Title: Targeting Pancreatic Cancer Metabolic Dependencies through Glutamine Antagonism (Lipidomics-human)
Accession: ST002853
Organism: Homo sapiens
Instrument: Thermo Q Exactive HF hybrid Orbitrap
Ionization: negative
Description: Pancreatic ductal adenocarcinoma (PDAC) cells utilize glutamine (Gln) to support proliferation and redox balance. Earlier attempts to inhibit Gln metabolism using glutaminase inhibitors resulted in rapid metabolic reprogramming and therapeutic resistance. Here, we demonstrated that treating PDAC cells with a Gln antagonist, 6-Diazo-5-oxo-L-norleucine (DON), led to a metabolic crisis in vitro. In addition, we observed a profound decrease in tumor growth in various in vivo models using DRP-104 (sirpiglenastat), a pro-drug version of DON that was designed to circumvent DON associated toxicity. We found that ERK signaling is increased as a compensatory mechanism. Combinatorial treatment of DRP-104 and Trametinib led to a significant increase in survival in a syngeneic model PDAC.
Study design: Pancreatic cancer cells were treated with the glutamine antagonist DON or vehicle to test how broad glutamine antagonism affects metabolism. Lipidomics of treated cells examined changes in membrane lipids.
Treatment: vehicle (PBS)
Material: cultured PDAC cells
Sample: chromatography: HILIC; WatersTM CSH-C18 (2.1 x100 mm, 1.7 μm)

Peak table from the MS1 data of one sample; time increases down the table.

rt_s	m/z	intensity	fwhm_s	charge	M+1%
702	174.081	1.4e6	11	1	7
702	173.997	1.1e6	13	1	8
702	121.488	1.6e5	12	-	-
702	121.533	1.4e5	12	-	-
705	78.958	2.3e5	13	-	-
705	300.048	1.7e5	16	-	-
706	182.058	1.3e5	20	-	-
710	174.082	3.7e5	5	-	-
714	132.029	3.4e6	13	1	2
714	137.039	3.0e6	13	-	-
714	92.046	3.0e5	12	-	-
719	214.048	2.8e6	15	1	3
719	74.023	2.7e5	13	-	-
719	171.005	1.3e5	21	-	-
721	154.061	1.7e6	26	1	2
723	163.072	1.2e6	28	-	-
723	172.957	8.6e5	65	-	-
724	108.041	4.1e5	13	-	-
724	171.006	1.4e5	20	-	-
724	104.034	1.2e5	10	-	-
727	337.055	3.0e5	18	1	7
728	606.074	1.8e6	14	1	12
728	323.028	3.7e5	16	1	6
728	302.533	2.9e5	13	1	4
731	78.958	4.0e5	26	-	-
734	117.018	2.0e5	10	-	-
735	147.029	9.6e5	14	1	2
735	129.018	2.4e5	9	-	-
738	258.037	1.2e5	13	-	-
740	96.968	3.2e5	36	-	-
740	154.946	3.1e5	62	-	-
748	195.905	1.3e5	53	-	-
754	116.927	1.5e6	107	-	-
754	194.905	1.3e6	86	-	-
755	145.013	1.3e6	13	1	1
755	101.023	6.7e5	14	1	1
755	166.053	1.2e5	63	-	-
770	156.942	3.0e5	63	-	-
775	333.059	1.2e6	11	1	5
776	259.022	3.8e5	30	1	4
783	74.993	5.4e5	144	-	-
783	71.013	2.0e5	16	-	-
784	133.013	1.4e7	19	1	5
784	115.002	1.5e6	18	1	2
784	89.023	2.3e5	40	-	-
784	236.987	1.9e5	15	-	-
787	132.986	2.3e5	5	1	5
787	133.041	1.9e5	7	-	-
790	132.985	2.2e5	12	1	5
801	221.059	8.1e5	18	1	3
802	565.046	6.9e5	12	1	11
802	179.013	2.0e5	7	-	-
805	179.055	1.4e7	14	1	7
805	161.044	1.0e6	12	1	2
805	235.013	7.1e5	14	1	4
805	359.118	3.4e5	10	1	8
805	219.035	2.0e5	12	1	6
805	367.104	1.9e5	10	1	10
805	215.032	1.7e5	11	1	6
805	87.007	1.4e5	12	-	-
805	201.037	1.2e5	12	1	6
806	179.012	2.2e5	10	1	6
808	285.048	1.4e5	26	1	7
831	303.083	3.2e5	11	1	6
831	285.072	2.1e5	11	1	5
831	373.099	2.1e5	12	1	9
846	148.961	2.4e5	72	1	5
848	164.938	1.9e5	65	-	-
849	74.993	5.0e5	57	-	-
849	156.942	3.4e5	75	-	-
859	96.968	1.5e5	75	-	-
867	305.068	4.0e5	13	-	-
869	611.144	5.3e5	14	1	15
888	96.942	8.0e5	8	-	-
888	252.914	3.8e5	12	-	-
889	194.926	5.7e6	7	-	-
889	174.936	1.0e6	9	-	-
889	196.884	4.3e5	7	-	-
889	216.908	3.4e5	11	-	-
889	97.958	1.6e5	8	-	-
891	96.959	3.4e7	11	1	0
891	152.916	1.1e6	16	-	-
891	118.941	4.5e5	19	-	-
891	196.922	2.8e5	7	-	-
891	330.840	1.6e5	9	-	-
891	232.873	1.4e5	14	-	-
892	136.939	1.9e5	18	1	10
893	173.008	8.2e5	12	1	2
893	129.018	5.4e5	11	1	2
893	85.028	2.1e5	12	-	-
921	74.993	4.8e5	26	-	-
933	191.019	2.7e5	58	-	-
939	74.993	4.8e5	80	-	-
1012	96.968	2.5e5	389	-	-
1012	78.958	1.5e5	150	-	-
1014	74.993	4.7e5	18	-	-
1015	148.961	2.8e5	514	-	-
1028	320.062	6.2e5	13	1	6
1029	302.052	6.5e5	13	1	6
1059	74.990	1.2e5	137	-	-
1068	78.958	1.4e5	198	-	-
1116	190.918	1.5e5	510	-	-
1140	74.993	4.7e5	137	-	-
1162	238.891	3.7e5	18	-	-
1163	145.097	4.5e5	23	1	2
1163	172.957	2.2e5	62	-	-
1165	153.111	3.4e5	21	-	-
1188	164.938	2.9e5	514	-	-
1195	318.857	1.2e5	17	-	-
1213	74.993	4.8e5	46	-	-
1229	183.112	7.4e5	23	-	-
1235	74.993	4.6e5	26	-	-
1248	74.993	4.8e5	33	-	-
1313	74.993	4.7e5	151	-	-
1436	74.993	4.3e5	14	-	-
1473	74.990	1.5e5	84	-	-
1474	140.964	1.9e5	42	-	-
1480	196.935	4.8e5	41	-	-
1480	122.991	2.2e5	7	-	-
1482	222.914	1.1e6	41	-	-
1484	228.867	2.9e5	16	-	-
1484	188.890	1.5e5	20	-	-
1484	121.484	1.2e5	7	-	-
1487	80.010	7.4e5	29	1	2
1487	96.987	5.9e5	29	-	-
1487	228.993	3.9e5	6	-	-
1487	163.962	2.1e5	22	-	-
1487	188.985	1.8e5	11	-	-
1487	121.485	1.2e5	7	-	-
1490	162.997	8.2e5	22	-	-
1490	202.952	7.6e5	20	-	-
1490	162.922	6.4e5	22	-	-
1490	228.994	4.6e5	15	-	-
1490	188.986	2.3e5	17	-	-
1490	434.842	2.1e5	22	-	-
1490	397.858	2.1e5	11	-	-
1490	144.974	1.9e5	36	-	-
1490	121.484	1.7e5	10	-	-
1490	121.528	1.7e5	12	-	-
1490	77.752	1.5e5	4	-	-
1490	335.008	1.5e5	17	-	-
1490	294.995	1.4e5	15	-	-
1490	269.004	1.3e5	17	-	-
1490	121.506	1.2e5	7	-	-
1491	162.959	4.5e7	22	-	-
1491	228.931	3.1e7	21	1	2
1491	334.896	1.3e7	17	1	2
1491	294.903	1.1e7	20	1	2
1491	268.924	9.6e6	20	1	1
1491	100.984	3.6e6	33	1	1
1491	506.830	8.9e5	15	1	7
1491	312.913	5.3e5	20	-	-
1491	546.823	4.3e5	15	-	-
1491	311.890	2.4e5	20	-	-
1491	164.963	2.4e5	22	-	-
1491	188.892	2.2e5	22	-	-
1491	480.851	1.7e5	11	-	-
1491	417.854	1.4e5	17	-	-
1491	77.752	1.3e5	6	-	-
1491	348.386	1.3e5	13	2	57
1491	368.382	1.2e5	13	2	54
1491	450.840	1.2e5	43	-	-
1492	122.966	2.0e7	25	1	0
1492	400.867	9.5e6	17	1	3
1492	140.977	3.3e6	32	1	1
1492	440.859	2.9e6	15	1	3
1492	347.885	1.8e6	13	1	4
1492	206.949	1.7e6	26	1	2
1492	367.881	1.4e6	15	-	-
1492	612.794	5.5e5	15	1	8
1492	328.878	5.0e5	29	1	5
1492	291.894	4.8e5	18	-	-
1492	145.982	4.0e5	21	-	-
1492	344.876	2.8e5	18	-	-
1492	314.899	2.4e5	15	-	-
1492	364.872	2.2e5	17	-	-
1492	272.921	1.7e5	22	-	-
1492	77.775	1.4e5	5	-	-
1494	188.938	1.3e7	22	1	1
1494	166.956	2.7e6	26	1	1
1494	162.920	4.5e5	7	-	-
1494	122.941	2.3e5	14	-	-
1494	335.005	1.6e5	13	-	-
1494	121.528	1.6e5	6	-	-
1494	190.954	1.6e5	20	-	-
1494	294.993	1.4e5	15	-	-
1494	269.003	1.3e5	15	-	-
1494	77.751	1.2e5	8	-	-
1495	230.935	2.7e5	20	-	-
1495	121.525	1.4e5	12	-	-
1496	122.942	3.7e5	17	-	-
1496	180.957	2.9e5	41	1	11
1496	238.912	1.4e5	22	-	-
1496	824.721	1.3e5	18	-	-
1496	336.899	1.2e5	18	-	-
1498	262.907	9.2e5	33	-	-
1498	184.967	5.6e5	36	-	-
1498	394.849	2.1e5	22	-	-
1498	246.929	2.0e5	32	1	15
1498	121.482	1.3e5	12	-	-
